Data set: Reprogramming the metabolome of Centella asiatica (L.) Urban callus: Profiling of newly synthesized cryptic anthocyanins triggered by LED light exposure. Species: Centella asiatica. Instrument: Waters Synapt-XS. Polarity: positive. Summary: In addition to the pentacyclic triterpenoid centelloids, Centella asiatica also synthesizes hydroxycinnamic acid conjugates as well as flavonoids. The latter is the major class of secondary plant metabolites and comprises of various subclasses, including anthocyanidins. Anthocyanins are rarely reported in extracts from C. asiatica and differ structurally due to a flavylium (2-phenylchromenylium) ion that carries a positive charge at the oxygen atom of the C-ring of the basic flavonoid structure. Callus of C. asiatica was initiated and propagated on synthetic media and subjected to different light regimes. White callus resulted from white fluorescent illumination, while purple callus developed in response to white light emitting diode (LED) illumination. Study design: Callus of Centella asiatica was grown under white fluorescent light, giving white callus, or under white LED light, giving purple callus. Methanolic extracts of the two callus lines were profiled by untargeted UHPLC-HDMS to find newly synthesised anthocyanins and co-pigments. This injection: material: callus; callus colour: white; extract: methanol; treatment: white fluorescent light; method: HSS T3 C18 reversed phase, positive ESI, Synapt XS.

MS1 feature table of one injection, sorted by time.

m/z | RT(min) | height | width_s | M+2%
255.117 | 1.55 | 7.9e2 | 3 | -
294.176 | 1.55 | 5.6e2 | 5 | -
276.168 | 1.55 | 3.1e2 | 4 | -
224.145 | 1.56 | 2.7e2 | 3 | -
383.174 | 1.57 | 7.6e2 | 3 | -
426.228 | 1.57 | 6.0e2 | 5 | -
382.117 | 1.57 | 2.6e2 | 2 | -
203.098 | 1.58 | 5.3e2 | 3 | -
286.112 | 1.58 | 4.9e2 | 3 | -
317.114 | 1.58 | 2.9e2 | 3 | -
333.083 | 1.58 | 4.1e2 | 3 | -
249.078 | 1.58 | 2.7e2 | 5 | -
325.132 | 1.58 | 2.7e2 | 1 | -
176.136 | 1.58 | 2.5e2 | 2 | -
187.080 | 1.59 | 3.6e2 | 2 | -
393.114 | 1.59 | 2.3e2 | 3 | -
363.096 | 1.59 | 6.3e2 | 6 | -
372.175 | 1.59 | 3.4e2 | 3 | -
163.072 | 1.59 | 3.3e2 | 2 | -
337.137 | 1.59 | 2.4e2 | 3 | -
393.101 | 1.59 | 2.3e2 | 3 | -
505.289 | 1.59 | 5.0e2 | 2 | -
362.185 | 1.59 | 2.4e2 | 3 | -
298.207 | 1.59 | 2.3e2 | 3 | -
456.235 | 1.60 | 3.2e2 | 3 | -
254.147 | 1.60 | 3.1e2 | 3 | -
176.140 | 1.60 | 3.7e2 | 3 | -
283.106 | 1.60 | 3.0e2 | 2 | -
342.197 | 1.60 | 2.5e2 | 2 | -
314.205 | 1.61 | 5.8e2 | 4 | -
342.167 | 1.61 | 5.6e2 | 3 | -
347.121 | 1.61 | 4.4e2 | 5 | -
475.260 | 1.61 | 2.5e2 | 5 | -
284.145 | 1.61 | 8.0e2 | 3 | -
418.239 | 1.61 | 3.2e2 | 3 | -
365.134 | 1.62 | 7.8e2 | 8 | -
176.052 | 1.62 | 5.2e2 | 4 | -
204.099 | 1.62 | 2.7e2 | 3 | -
190.121 | 1.62 | 2.3e2 | 1 | -
187.123 | 1.62 | 3.2e2 | 2 | -
